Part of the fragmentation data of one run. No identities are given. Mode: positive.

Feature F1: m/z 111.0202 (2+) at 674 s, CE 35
> 42.0337: 43
> 43.0177: 2
> 58.9325: 6
> 75.9352: 19
> 79.4975: 3
> 85.9433: 3
> 88.5030: 89
> 91.0055: 4
> 93.9458: 5
> 97.5083: 38
> 100.0110: 93
> 102.9461: 3
> 109.0163: 3
> 116.9617: 100
> 117.9696: 3
> 134.9723: 55
> 157.9884: 33

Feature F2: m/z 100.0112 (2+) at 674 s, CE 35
> 42.0337: 23
> 43.0177: 48
> 44.0493: 10
> 55.0540: 48
> 56.0492: 3
> 57.0571: 4
> 58.0649: 6
> 59.0601: 100
> 60.0442: 34
> 70.0648: 4
> 72.0805: 24
> 83.0852: 4

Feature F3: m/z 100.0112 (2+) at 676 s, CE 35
> 42.0337: 23
> 43.0177: 44
> 44.0129: 3
> 44.0493: 10
> 55.0540: 44
> 56.0493: 2
> 57.0571: 3
> 58.0649: 6
> 59.0602: 100
> 60.0442: 34
> 70.0649: 4
> 72.0805: 19
> 83.0852: 4
> 149.5975: 4
> 149.6072: 6
> 149.6175: 7
> 149.6276: 4
> 149.6369: 2

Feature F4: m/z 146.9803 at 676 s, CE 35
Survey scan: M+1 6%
> 64.9270: 100
> 91.0539: 6
> 105.9534: 8
> 119.0851: 4
> 123.9640: 19
> 146.9799: 4

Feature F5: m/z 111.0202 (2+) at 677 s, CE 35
> 42.0337: 29
> 58.9324: 4
> 75.9351: 15
> 79.4974: 2
> 85.9432: 2
> 88.5029: 100
> 89.0045: 3
> 93.9456: 3
> 97.5081: 22
> 100.0108: 47
> 100.5125: 3
> 116.9615: 79
> 134.9720: 19
> 157.9880: 9
> 178.2887: 2

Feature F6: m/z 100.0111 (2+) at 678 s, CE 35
> 41.0385: 3
> 42.0337: 7
> 43.0177: 19
> 44.0130: 4
> 44.0210: 3
> 44.0493: 25
> 53.0385: 4
> 55.0540: 100
> 56.0492: 5
> 57.0570: 6
> 58.0285: 3
> 58.0648: 9
> 70.0648: 10
> 72.0805: 49
> 77.0415: 4
> 82.0649: 3
> 83.0852: 9
> 85.0882: 3

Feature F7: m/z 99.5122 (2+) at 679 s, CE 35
> 42.0337: 24
> 43.0177: 48
> 44.0129: 4
> 44.0493: 10
> 55.0540: 48
> 56.0492: 3
> 57.0571: 3
> 58.0649: 5
> 59.0601: 100
> 60.0442: 34
> 70.0649: 3
> 72.0805: 21
> 83.0852: 4
> 101.0593: 2
> 101.0706: 5

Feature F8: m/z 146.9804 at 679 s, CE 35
> 64.9270: 100
> 91.0539: 6
> 105.9535: 10
> 119.0852: 4
> 123.9640: 20
> 146.9800: 3

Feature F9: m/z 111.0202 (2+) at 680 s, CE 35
> 42.0336: 42
> 43.0176: 4
> 58.9324: 4
> 75.9350: 18
> 79.4974: 4
> 85.9431: 3
> 88.5028: 88
> 91.0053: 5
> 93.9456: 5
> 97.5081: 37
> 100.0108: 100
> 102.9458: 2
> 109.0161: 3
> 116.9615: 94
> 117.9693: 3
> 134.9720: 49
> 152.9827: 2
> 157.9879: 30

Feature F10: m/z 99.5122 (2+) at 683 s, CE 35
> 41.0384: 3
> 42.0336: 5
> 43.0177: 19
> 44.0130: 3
> 44.0210: 3
> 44.0493: 22
> 53.0384: 3
> 55.0540: 100
> 56.0492: 6
> 57.0570: 5
> 58.0286: 4
> 58.0649: 11
> 59.0309: 3
> 70.0649: 8
> 72.0805: 48
> 77.0415: 3
> 82.0649: 3
> 83.0852: 9

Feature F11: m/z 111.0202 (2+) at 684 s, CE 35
> 42.0337: 41
> 43.0177: 4
> 58.9324: 5
> 70.0649: 3
> 75.9352: 17
> 79.4975: 3
> 85.9434: 3
> 88.5030: 88
> 91.0055: 4
> 93.9457: 6
> 97.5082: 34
> 100.0110: 99
> 115.9637: 2
> 116.9617: 100
> 117.9695: 3
> 134.9723: 50
> 157.9883: 31
> 178.2845: 3

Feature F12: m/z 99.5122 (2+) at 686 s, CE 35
> 42.0337: 13
> 43.0177: 33
> 44.0130: 3
> 44.0211: 3
> 44.0493: 22
> 55.0540: 100
> 56.0493: 9
> 57.0445: 4
> 57.0571: 7
> 58.0286: 4
> 58.0649: 11
> 70.0648: 8
> 72.0440: 3
> 72.0805: 48
> 77.0415: 4
> 83.0852: 9
> 85.0883: 3
> 178.2872: 4

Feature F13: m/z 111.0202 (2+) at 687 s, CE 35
> 42.0337: 32
> 43.0177: 4
> 58.9324: 3
> 70.0648: 3
> 75.9351: 14
> 79.4975: 3
> 85.9432: 2
> 88.5028: 100
> 93.9456: 3
> 97.5081: 27
> 100.0108: 55
> 116.9615: 71
> 134.9720: 17
> 157.9880: 7

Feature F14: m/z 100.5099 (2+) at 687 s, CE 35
> 42.0337: 22
> 43.0177: 29
> 44.0129: 3
> 44.0493: 6
> 55.0540: 22
> 56.0492: 3
> 58.0523: 3
> 58.0649: 4
> 59.0601: 100
> 60.0441: 23
> 72.0679: 2
> 72.0805: 12
> 83.0852: 2
> 149.6069: 4
> 149.6175: 4
> 149.6273: 2

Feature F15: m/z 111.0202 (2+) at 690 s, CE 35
> 42.0337: 40
> 43.0177: 5
> 58.9325: 3
> 75.9352: 15
> 79.4975: 3
> 85.9433: 2
> 88.5030: 90
> 91.0055: 3
> 93.9457: 5
> 97.5083: 40
> 100.0110: 100
> 100.5127: 3
> 109.0163: 3
> 116.9617: 80
> 134.9723: 43
> 157.9884: 28

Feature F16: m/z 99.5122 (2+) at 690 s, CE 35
> 41.0385: 3
> 42.0336: 5
> 43.0177: 19
> 44.0493: 22
> 53.0384: 3
> 55.0540: 100
> 56.0493: 5
> 57.0571: 7
> 58.0286: 3
> 58.0649: 11
> 70.0648: 10
> 71.0729: 3
> 72.0805: 49
> 77.0415: 4
> 82.0649: 3
> 83.0852: 12
> 85.0883: 4
> 178.2866: 4

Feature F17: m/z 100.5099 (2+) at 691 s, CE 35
> 42.0337: 23
> 43.0177: 42
> 44.0129: 3
> 44.0493: 10
> 55.0540: 40
> 56.0492: 3
> 57.0571: 3
> 58.0649: 5
> 59.0602: 100
> 60.0442: 24
> 70.0649: 3
> 72.0805: 19
> 83.0852: 3

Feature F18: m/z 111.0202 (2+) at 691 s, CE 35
> 42.0337: 31
> 58.9324: 4
> 75.9351: 14
> 79.4975: 3
> 85.9432: 3
> 88.5029: 100
> 89.0045: 4
> 93.9456: 2
> 97.5081: 25
> 100.0108: 50
> 100.5125: 3
> 116.9616: 73
> 134.9721: 17
> 157.9880: 7
> 178.2907: 3

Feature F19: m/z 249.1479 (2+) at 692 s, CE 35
> 67.0540: 33
> 81.0696: 53
> 93.0696: 20
> 95.0852: 69
> 107.0853: 26
> 109.1010: 60
> 111.0439: 20
> 119.0853: 38
> 121.1007: 33
> 123.0801: 29
> 125.0899: 24
> 133.1008: 40
> 137.0958: 18
> 161.1323: 19
> 178.2902: 100
> 189.1272: 23
> 207.1384: 18
> 249.1479: 72

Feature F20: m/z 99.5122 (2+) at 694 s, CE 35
> 41.0385: 3
> 42.0337: 13
> 43.0177: 23
> 44.0493: 23
> 53.0384: 4
> 55.0540: 100
> 56.0492: 11
> 57.0571: 6
> 58.0286: 3
> 58.0523: 6
> 58.0649: 13
> 70.0649: 11
> 72.0679: 5
> 72.0805: 43
> 82.0649: 7
> 83.0852: 9
> 85.0883: 3
> 178.2868: 4

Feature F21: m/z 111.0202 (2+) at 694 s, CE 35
> 42.0337: 27
> 43.0177: 3
> 58.9324: 3
> 75.9351: 11
> 79.4975: 3
> 88.5029: 100
> 93.9457: 2
> 97.5081: 24
> 100.0108: 51
> 116.9616: 62
> 134.9721: 15
> 157.9880: 8
> 178.2846: 4

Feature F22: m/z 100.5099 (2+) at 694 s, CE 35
> 42.0337: 21
> 43.0177: 37
> 44.0129: 3
> 44.0493: 9
> 55.0540: 38
> 56.0492: 3
> 58.0649: 4
> 59.0602: 100
> 60.0441: 21
> 70.0649: 4
> 72.0805: 17
> 83.0852: 4

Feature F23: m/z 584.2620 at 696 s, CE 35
> 211.0861: 8
> 213.1020: 2
> 224.1068: 3
> 227.1174: 10
> 269.1041: 4
> 271.1072: 5
> 271.1435: 4
> 285.1235: 3
> 286.1309: 36
> 297.1228: 5
> 298.1268: 3
> 299.1388: 100
> 584.2613: 12

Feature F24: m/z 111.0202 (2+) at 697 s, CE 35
> 42.0337: 35
> 43.0177: 8
> 55.0540: 3
> 58.9324: 4
> 75.9351: 15
> 79.4974: 3
> 85.9432: 3
> 88.5028: 100
> 91.0054: 4
> 93.9455: 4
> 97.5081: 45
> 100.0108: 96
> 100.5126: 3
> 102.9460: 3
> 116.9615: 79
> 134.9720: 42
> 157.9880: 26
> 178.2903: 8

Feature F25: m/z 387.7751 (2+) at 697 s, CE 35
> 74.0963: 32
> 81.0696: 50
> 95.0852: 74
> 97.0645: 100
> 99.0437: 53
> 107.0853: 43
> 109.0645: 49
> 109.1008: 45
> 111.0802: 35
> 113.0594: 47
> 115.0750: 50
> 121.1009: 45
> 123.0801: 98
> 139.0750: 37
> 169.0856: 63
> 178.2865: 60
> 325.2005: 47
> 434.2437: 34

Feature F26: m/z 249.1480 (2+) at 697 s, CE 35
> 67.0540: 57
> 81.0696: 74
> 93.0695: 25
> 95.0852: 95
> 107.0852: 27
> 109.1009: 72
> 121.1011: 30
> 123.0800: 34
> 123.1164: 25
> 133.1006: 27
> 149.5923: 37
> 149.6017: 71
> 149.6121: 100
> 149.6223: 80
> 149.6322: 40
> 178.2902: 30
> 226.0430: 26
> 249.1474: 62

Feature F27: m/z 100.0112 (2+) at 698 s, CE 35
> 42.0337: 5
> 43.0176: 22
> 44.0130: 3
> 44.0211: 4
> 44.0493: 26
> 53.0384: 4
> 55.0540: 100
> 56.0493: 4
> 57.0445: 3
> 57.0571: 6
> 58.0648: 9
> 70.0647: 8
> 72.0440: 3
> 72.0805: 49
> 82.0649: 3
> 83.0852: 10
> 85.0881: 4
> 178.2896: 4

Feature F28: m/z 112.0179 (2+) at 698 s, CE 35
> 42.0336: 26
> 58.9323: 4
> 75.9350: 17
> 79.4974: 3
> 85.9432: 3
> 88.5028: 100
> 89.0044: 5
> 91.0054: 2
> 93.9455: 4
> 97.5080: 23
> 100.0107: 47
> 100.5125: 4
> 102.9458: 2
> 116.9614: 70
> 134.9719: 15
> 149.6099: 3
> 149.6202: 3
> 157.9879: 7

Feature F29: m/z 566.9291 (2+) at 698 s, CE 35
> 95.0852: 31
> 97.1008: 16
> 109.1008: 20
> 267.2678: 24
> 341.3045: 100
> 342.1962: 16
> 342.3080: 17
> 360.2064: 25
> 387.2750: 50
> 387.7749: 67
> 388.2745: 35
> 416.2336: 33
> 433.2451: 21
> 434.2437: 57
> 490.2699: 15
> 508.2802: 22
> 756.5306: 15
> 774.5414: 18

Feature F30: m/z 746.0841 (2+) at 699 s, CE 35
> 95.0850: 20
> 109.1006: 15
> 184.0728: 28
> 267.2675: 20
> 341.3044: 100
> 342.1960: 16
> 359.3151: 18
> 360.2062: 22
> 387.2748: 84
> 387.7749: 97
> 388.2747: 36
> 416.2333: 22
> 433.2451: 25
> 434.2437: 48
> 490.2703: 15
> 756.5308: 14
> 773.5414: 16
> 774.5422: 42

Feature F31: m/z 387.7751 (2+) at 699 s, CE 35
> 74.0961: 29
> 81.0697: 27
> 95.0853: 29
> 97.0643: 43
> 109.1010: 31
> 121.1010: 32
> 123.0801: 39
> 123.1164: 27
> 137.1320: 27
> 149.5907: 31
> 149.5997: 59
> 149.6096: 100
> 149.6199: 99
> 149.6298: 58
> 149.6388: 34
> 169.0854: 36
> 389.3040: 32
> 389.3404: 62

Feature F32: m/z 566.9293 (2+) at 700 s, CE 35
> 95.0851: 42
> 105.0695: 37
> 109.1007: 33
> 119.0851: 82
> 121.1008: 38
> 133.1007: 52
> 145.1007: 80
> 157.1006: 48
> 159.1163: 44
> 171.1163: 45
> 173.1322: 43
> 178.2873: 60
> 183.1164: 34
> 185.1320: 40
> 197.1319: 33
> 209.1318: 51
> 338.2597: 74
> 476.3640: 100

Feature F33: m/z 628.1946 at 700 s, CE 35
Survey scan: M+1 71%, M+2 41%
> 73.0467: 72
> 91.0572: 33
> 114.0731: 7
> 149.0447: 14
> 167.0551: 11
> 223.0635: 58
> 225.0427: 43
> 227.0219: 8
> 268.9779: 10
> 281.0508: 15
> 285.0092: 70
> 297.0823: 12
> 299.0615: 57
> 355.0692: 100
> 359.0278: 19
> 371.1003: 75
> 429.0875: 11
> 445.1188: 8

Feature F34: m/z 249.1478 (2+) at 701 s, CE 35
> 67.0539: 15
> 81.0695: 16
> 93.0696: 9
> 95.0852: 29
> 107.0850: 9
> 109.1008: 14
> 119.0853: 7
> 121.1008: 15
> 125.0900: 8
> 133.1008: 13
> 178.2878: 16
> 225.0428: 19
> 226.0428: 100
> 227.0223: 10
> 227.0396: 8
> 228.0219: 21
> 231.1378: 7
> 249.1474: 18

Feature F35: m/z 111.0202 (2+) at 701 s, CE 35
> 42.0337: 37
> 43.0177: 9
> 55.0540: 3
> 58.9324: 5
> 75.9351: 14
> 79.4975: 4
> 88.5029: 89
> 91.0054: 4
> 93.0696: 3
> 93.9456: 4
> 97.5082: 36
> 100.0109: 100
> 102.9461: 3
> 109.0161: 3
> 115.9638: 2
> 116.9617: 78
> 134.9722: 44
> 157.9883: 24

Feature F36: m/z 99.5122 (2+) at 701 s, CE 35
> 41.0384: 2
> 42.0337: 7
> 43.0177: 21
> 44.0130: 2
> 44.0493: 24
> 53.0384: 4
> 55.0540: 100
> 56.0492: 7
> 57.0570: 7
> 57.0698: 2
> 58.0286: 2
> 58.0648: 11
> 70.0648: 10
> 72.0805: 49
> 82.0648: 5
> 83.0852: 9
> 85.0882: 4
> 178.2869: 3

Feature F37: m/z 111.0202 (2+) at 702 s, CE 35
> 42.0337: 40
> 43.0177: 5
> 58.9325: 5
> 70.0649: 8
> 75.9351: 20
> 79.4975: 4
> 88.5030: 92
> 89.0047: 3
> 91.0055: 4
> 93.9457: 5
> 97.5082: 39
> 100.0109: 100
> 100.5126: 4
> 109.0162: 3
> 116.9617: 89
> 134.9723: 46
> 157.9883: 27
> 178.2838: 4

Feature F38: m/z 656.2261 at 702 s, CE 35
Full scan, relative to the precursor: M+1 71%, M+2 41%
> 73.0465: 29
> 89.0594: 100
> 101.0595: 49
> 103.0750: 57
> 123.0799: 40
> 133.0859: 73
> 137.0963: 37
> 276.3436: 32
> 325.8896: 38
> 355.0698: 60
> 368.7170: 32
> 371.0995: 41
> 409.9305: 36
> 477.7141: 37
> 556.6496: 33

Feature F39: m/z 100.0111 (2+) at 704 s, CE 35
> 41.0385: 3
> 42.0337: 10
> 43.0177: 19
> 44.0493: 21
> 53.0384: 3
> 55.0540: 100
> 56.0493: 6
> 57.0571: 7
> 58.0649: 11
> 70.0648: 10
> 71.0727: 3
> 72.0440: 2
> 72.0805: 49
> 82.0647: 5
> 83.0852: 9
> 85.0884: 3
> 178.2848: 3
> 178.2932: 3

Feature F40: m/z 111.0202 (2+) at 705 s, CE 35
> 42.0337: 39
> 43.0177: 9
> 55.0541: 4
> 58.9324: 6
> 75.9352: 19
> 79.4975: 3
> 85.9434: 3
> 88.5030: 86
> 91.0055: 4
> 93.9457: 5
> 97.5083: 42
> 100.0110: 100
> 100.5127: 3
> 109.0161: 3
> 116.9617: 82
> 134.9723: 44
> 157.9884: 28
> 178.2903: 6

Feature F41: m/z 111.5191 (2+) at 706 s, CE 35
> 42.0337: 25
> 43.0177: 4
> 58.9324: 5
> 75.9351: 18
> 79.4975: 3
> 85.9432: 3
> 88.5029: 100
> 89.0046: 4
> 93.9456: 3
> 97.5081: 22
> 100.0109: 42
> 100.5126: 2
> 102.9460: 3
> 111.5188: 9
> 116.9616: 70
> 134.9721: 15
> 157.9880: 8
> 178.2889: 5

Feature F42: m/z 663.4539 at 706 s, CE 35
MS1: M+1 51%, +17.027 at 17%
> 69.0697: 3
> 87.0439: 3
> 89.0593: 13
> 95.0851: 3
> 97.0644: 3
> 101.0595: 3
> 103.0749: 5
> 123.0803: 3
> 133.0855: 7
> 147.1165: 4
> 251.0464: 7
> 327.0774: 62
> 383.1399: 74
> 439.2025: 83
> 495.2651: 100
> 551.3276: 38
> 607.3901: 35
> 663.4531: 26

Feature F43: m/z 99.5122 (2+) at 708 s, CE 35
> 41.0384: 5
> 42.0337: 8
> 43.0177: 23
> 44.0210: 3
> 44.0493: 21
> 53.0385: 4
> 55.0540: 100
> 56.0492: 9
> 57.0447: 3
> 57.0570: 8
> 58.0524: 4
> 58.0649: 11
> 70.0649: 7
> 71.0727: 3
> 72.0805: 49
> 82.0648: 6
> 83.0852: 12
> 85.0884: 3

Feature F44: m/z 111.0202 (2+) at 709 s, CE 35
> 42.0337: 34
> 43.0177: 8
> 55.0540: 3
> 58.9324: 4
> 75.9351: 13
> 79.4974: 4
> 88.5029: 99
> 91.0054: 3
> 93.0696: 2
> 93.9456: 4
> 97.5082: 45
> 100.0109: 100
> 116.9616: 72
> 117.9694: 2
> 134.9721: 33
> 157.9880: 21

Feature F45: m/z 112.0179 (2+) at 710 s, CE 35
> 42.0337: 26
> 58.9324: 5
> 75.9351: 15
> 79.4975: 3
> 85.9432: 3
> 88.5029: 100
> 89.0046: 3
> 93.9456: 4
> 97.5082: 22
> 100.0109: 46
> 100.5125: 3
> 102.9460: 3
> 116.9616: 72
> 134.9721: 16
> 157.9881: 7
> 178.2887: 6

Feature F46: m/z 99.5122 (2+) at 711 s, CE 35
> 42.0337: 27
> 43.0177: 23
> 44.0493: 23
> 55.0540: 100
> 56.0492: 14
> 57.0445: 4
> 57.0571: 8
> 58.0285: 3
> 58.0523: 17
> 58.0649: 15
> 59.0601: 5
> 70.0648: 11
> 71.0727: 4
> 72.0679: 13
> 72.0805: 46
> 82.0648: 7
> 83.0852: 11
> 178.2886: 3

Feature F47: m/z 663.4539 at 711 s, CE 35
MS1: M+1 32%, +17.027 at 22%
> 69.0697: 4
> 85.0645: 3
> 87.0438: 3
> 89.0594: 11
> 103.0751: 4
> 123.0804: 3
> 133.0857: 6
> 147.1164: 3
> 251.0466: 5
> 327.0557: 3
> 327.0775: 59
> 383.1118: 4
> 383.1399: 83
> 439.2023: 77
> 495.2648: 100
> 551.3276: 29
> 607.3897: 38
> 663.4523: 26

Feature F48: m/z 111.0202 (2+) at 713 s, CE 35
> 42.0337: 21
> 43.0177: 9
> 55.0540: 3
> 58.9324: 3
> 75.9351: 13
> 79.4975: 3
> 88.5029: 100
> 93.0695: 2
> 93.9456: 3
> 97.5081: 21
> 100.0108: 44
> 102.9458: 2
> 116.9616: 62
> 134.9721: 13
> 157.9880: 6
> 178.2889: 6

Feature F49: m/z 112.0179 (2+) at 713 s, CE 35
> 42.0337: 24
> 58.9324: 3
> 70.0649: 2
> 75.9351: 9
> 79.4975: 2
> 88.5029: 100
> 89.0045: 4
> 93.9457: 3
> 97.5082: 17
> 100.0109: 42
> 100.5125: 2
> 116.9616: 59
> 134.9721: 11
> 157.9880: 5

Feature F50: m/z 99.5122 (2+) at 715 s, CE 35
> 41.0384: 5
> 42.0337: 12
> 43.0177: 26
> 44.0493: 25
> 53.0384: 4
> 55.0540: 100
> 56.0492: 14
> 57.0445: 4
> 57.0570: 8
> 58.0285: 4
> 58.0524: 5
> 58.0649: 15
> 70.0648: 9
> 72.0679: 8
> 72.0805: 51
> 82.0648: 11
> 83.0852: 10
> 85.0882: 4

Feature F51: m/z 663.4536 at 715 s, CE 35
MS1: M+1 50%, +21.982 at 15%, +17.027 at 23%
> 89.0596: 8
> 95.0854: 2
> 101.0595: 3
> 103.0754: 3
> 123.0803: 3
> 133.0858: 4
> 147.1168: 4
> 251.0466: 6
> 307.1089: 3
> 327.0776: 65
> 383.1400: 82
> 439.1678: 2
> 439.2024: 76
> 495.2650: 100
> 551.3275: 29
> 607.3900: 26
> 663.4525: 19

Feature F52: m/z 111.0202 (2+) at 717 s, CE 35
> 42.0337: 39
> 43.0177: 19
> 55.0540: 7
> 58.9324: 5
> 70.0648: 16
> 75.9351: 16
> 79.4975: 4
> 88.5029: 100
> 91.0053: 5
> 93.0696: 5
> 93.9456: 5
> 94.0647: 2
> 95.0488: 3
> 97.5081: 45
> 100.0108: 96
> 116.9615: 79
> 134.9720: 35
> 157.9880: 22

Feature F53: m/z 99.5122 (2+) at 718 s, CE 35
> 41.0384: 3
> 42.0337: 6
> 43.0177: 18
> 44.0211: 4
> 44.0493: 21
> 53.0384: 4
> 55.0540: 100
> 56.0492: 5
> 57.0570: 6
> 58.0285: 3
> 58.0524: 4
> 58.0649: 13
> 70.0648: 11
> 71.0727: 3
> 72.0805: 44
> 82.0649: 5
> 83.0852: 10
> 178.2896: 4

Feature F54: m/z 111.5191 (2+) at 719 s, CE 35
> 42.0337: 26
> 43.0177: 7
> 55.0540: 2
> 58.9324: 4
> 70.0648: 5
> 75.9351: 13
> 79.4975: 3
> 88.5029: 100
> 89.0045: 4
> 93.9456: 3
> 97.5081: 19
> 100.0109: 46
> 100.5126: 2
> 111.5188: 9
> 116.9616: 58
> 134.9721: 12
> 157.9881: 6
> 178.2881: 5

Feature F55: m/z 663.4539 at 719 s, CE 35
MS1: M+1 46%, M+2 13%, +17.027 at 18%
> 89.0595: 4
> 91.0540: 2
> 103.0751: 2
> 123.0804: 2
> 147.1165: 5
> 251.0463: 7
> 327.0777: 67
> 383.1400: 88
> 439.2027: 85
> 495.2652: 100
> 551.3278: 34
> 607.3903: 34
> 663.4526: 20

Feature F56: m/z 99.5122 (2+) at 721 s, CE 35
> 41.0384: 5
> 42.0337: 23
> 43.0177: 26
> 44.0493: 26
> 53.0383: 5
> 55.0540: 100
> 56.0492: 23
> 57.0445: 6
> 57.0570: 9
> 58.0286: 4
> 58.0523: 5
> 58.0649: 19
> 70.0648: 10
> 72.0805: 49
> 82.0648: 16
> 83.0852: 10
> 85.0884: 5
> 178.2887: 4

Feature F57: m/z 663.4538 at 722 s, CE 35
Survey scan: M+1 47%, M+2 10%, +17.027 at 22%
> 147.1165: 2
> 251.0463: 6
> 307.1089: 4
> 327.0774: 65
> 383.1398: 87
> 439.2022: 84
> 495.2648: 100
> 551.3274: 33
> 607.3898: 36
> 663.4518: 26

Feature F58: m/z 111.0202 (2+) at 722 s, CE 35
> 42.0337: 25
> 43.0177: 11
> 55.0540: 4
> 58.9323: 4
> 70.0648: 9
> 75.9351: 14
> 79.4975: 4
> 85.9431: 2
> 88.5028: 100
> 93.0695: 2
> 93.9456: 3
> 97.5081: 21
> 100.0108: 43
> 102.9458: 2
> 116.9615: 53
> 134.9720: 12
> 157.9879: 4
> 178.2925: 3

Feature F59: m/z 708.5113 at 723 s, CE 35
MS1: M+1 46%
> 89.0595: 4
> 251.0471: 2
> 327.0777: 24
> 383.1402: 52
> 439.2028: 69
> 495.2654: 100
> 551.3280: 40
> 607.3905: 25
> 663.4529: 50
> 708.5113: 4

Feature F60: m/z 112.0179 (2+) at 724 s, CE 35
> 42.0337: 23
> 44.0493: 2
> 58.9325: 3
> 69.0332: 3
> 70.0648: 3
> 75.9351: 12
> 79.4975: 4
> 85.9433: 2
> 88.5029: 100
> 89.0046: 5
> 93.9457: 3
> 97.5081: 18
> 100.0108: 45
> 100.5125: 3
> 102.9459: 3
> 116.9616: 56
> 134.9720: 12
> 157.9880: 5

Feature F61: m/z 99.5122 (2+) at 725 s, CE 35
> 41.0385: 3
> 42.0336: 5
> 43.0177: 24
> 44.0211: 3
> 44.0493: 25
> 53.0384: 3
> 55.0540: 100
> 56.0492: 6
> 57.0445: 5
> 57.0571: 6
> 58.0286: 4
> 58.0649: 10
> 70.0648: 8
> 71.0729: 4
> 72.0805: 46
> 82.0648: 5
> 83.0852: 9
> 178.2892: 5

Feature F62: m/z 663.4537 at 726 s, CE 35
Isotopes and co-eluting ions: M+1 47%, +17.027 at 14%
> 147.1164: 3
> 251.0463: 4
> 307.1084: 2
> 327.0778: 55
> 383.1403: 70
> 439.2028: 78
> 495.2655: 100
> 551.3281: 31
> 607.3908: 35
> 663.4531: 23

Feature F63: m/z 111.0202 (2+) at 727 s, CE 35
> 42.0337: 30
> 43.0177: 15
> 55.0540: 6
> 58.9324: 5
> 70.0648: 7
> 75.9350: 10
> 79.4974: 5
> 88.5028: 100
> 91.0053: 5
> 93.0695: 4
> 93.9456: 4
> 97.5081: 39
> 100.0108: 100
> 109.0160: 3
> 116.9615: 62
> 134.9720: 27
> 157.9879: 17
> 178.2869: 5

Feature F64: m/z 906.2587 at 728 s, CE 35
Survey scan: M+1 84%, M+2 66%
> 91.0572: 23
> 149.0446: 33
> 167.0551: 20
> 221.0841: 26
> 225.0428: 30
> 239.0947: 44
> 281.0507: 13
> 285.0092: 31
> 295.1034: 7
> 299.0616: 52
> 341.0173: 10
> 344.9764: 9
> 355.0694: 98
> 359.0280: 62
> 415.0350: 8
> 418.9951: 9
> 429.0881: 100
> 503.1084: 9

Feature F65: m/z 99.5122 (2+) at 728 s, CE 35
> 41.0259: 6
> 41.0385: 3
> 42.0337: 27
> 43.0177: 34
> 44.0493: 24
> 55.0540: 100
> 56.0492: 17
> 57.0446: 3
> 57.0571: 8
> 58.0523: 13
> 58.0649: 16
> 59.0601: 3
> 70.0649: 9
> 71.0727: 3
> 72.0805: 46
> 82.0648: 7
> 83.0852: 10
> 178.2909: 3

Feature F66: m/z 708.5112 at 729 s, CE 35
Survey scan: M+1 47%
> 89.0594: 13
> 327.0791: 17
> 328.0810: 24
> 383.1394: 26
> 384.1438: 48
> 385.1463: 24
> 405.7057: 10
> 439.2028: 24
> 440.2058: 63
> 441.2090: 60
> 495.2647: 20
> 496.2680: 79
> 497.2717: 100
> 552.3307: 22
> 553.3345: 42
> 608.3920: 12
> 609.3971: 27
> 665.4584: 70

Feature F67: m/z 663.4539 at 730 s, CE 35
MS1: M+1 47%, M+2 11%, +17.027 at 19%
> 147.1166: 2
> 251.0462: 3
> 327.0776: 46
> 383.1401: 62
> 439.2027: 71
> 495.2654: 100
> 551.3279: 33
> 607.3906: 31
> 663.4526: 20

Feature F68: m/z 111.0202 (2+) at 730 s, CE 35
> 42.0337: 21
> 43.0177: 14
> 55.0540: 6
> 58.9324: 2
> 70.0649: 11
> 75.9351: 9
> 79.4975: 6
> 88.5029: 100
> 91.0055: 2
> 93.0695: 2
> 93.9457: 3
> 97.5082: 10
> 100.0108: 38
> 102.9459: 2
> 116.9616: 44
> 134.9721: 6
> 157.9879: 2
> 178.2888: 6

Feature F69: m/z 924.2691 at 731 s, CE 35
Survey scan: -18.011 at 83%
> 91.0572: 27
> 149.0447: 17
> 167.0551: 9
> 223.0635: 18
> 225.0428: 26
> 268.9780: 11
> 281.0508: 22
> 283.0299: 6
> 285.0094: 63
> 297.0824: 6
> 299.0616: 49
> 324.9865: 5
> 341.0172: 15
> 355.0694: 100
> 359.0278: 45
> 371.1006: 51
> 429.0880: 47
> 445.1196: 23

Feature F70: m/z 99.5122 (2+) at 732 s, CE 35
> 42.0337: 12
> 43.0177: 23
> 44.0493: 23
> 55.0540: 100
> 56.0492: 14
> 57.0445: 5
> 57.0570: 6
> 58.0523: 6
> 58.0649: 17
> 70.0648: 11
> 72.0680: 6
> 72.0805: 47
> 82.0648: 13
> 83.0852: 11
> 149.5969: 7
> 149.6066: 12
> 149.6169: 13
> 149.6271: 8

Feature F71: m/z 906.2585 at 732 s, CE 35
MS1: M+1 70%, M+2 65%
> 91.0572: 26
> 149.0447: 32
> 167.0551: 17
> 221.0843: 33
> 225.0428: 35
> 239.0947: 38
> 281.0508: 19
> 283.0299: 8
> 285.0094: 29
> 295.1028: 10
> 299.0616: 51
> 341.0173: 16
> 344.9760: 10
> 355.0696: 92
> 359.0280: 51
> 415.0364: 9
> 418.9948: 8
> 429.0882: 100

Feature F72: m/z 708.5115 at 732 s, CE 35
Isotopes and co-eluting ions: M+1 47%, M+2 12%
> 327.0781: 19
> 328.0813: 20
> 383.1410: 17
> 384.1432: 38
> 439.2041: 14
> 440.2061: 51
> 441.2084: 57
> 475.1685: 8
> 495.2636: 21
> 496.2681: 74
> 497.2716: 100
> 552.3312: 31
> 553.3336: 50
> 555.8692: 9
> 608.3907: 19
> 609.3956: 35
> 612.5723: 8
> 665.4596: 86

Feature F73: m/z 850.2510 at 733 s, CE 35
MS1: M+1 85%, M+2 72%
> 73.0467: 60
> 91.0573: 26
> 114.0732: 6
> 149.0448: 16
> 167.0553: 10
> 223.0637: 19
> 225.0429: 26
> 268.9783: 10
> 281.0509: 16
> 285.0095: 62
> 297.0824: 11
> 299.0618: 62
> 341.0174: 10
> 355.0695: 100
> 359.0281: 43
> 371.1007: 60
> 429.0881: 30
> 445.1195: 22

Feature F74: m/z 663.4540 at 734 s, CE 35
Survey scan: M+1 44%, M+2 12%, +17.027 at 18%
> 147.1164: 2
> 251.0466: 3
> 327.0777: 35
> 383.1401: 54
> 439.2028: 66
> 495.2655: 100
> 551.3279: 33
> 607.3907: 35
> 663.4526: 20

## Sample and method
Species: Homo sapiens
Instrument: Thermo Orbitrap Fusion Lumos Tribrid
This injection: clinical group: leukemia, long-term responder to CD19 CAR T therapy; material: bone marrow serum; treatment: CD19 CAR T cell therapy; time: day 28 after CAR T infusion; method: reversed-phase positive; outcome: Long-term responders
Dataset: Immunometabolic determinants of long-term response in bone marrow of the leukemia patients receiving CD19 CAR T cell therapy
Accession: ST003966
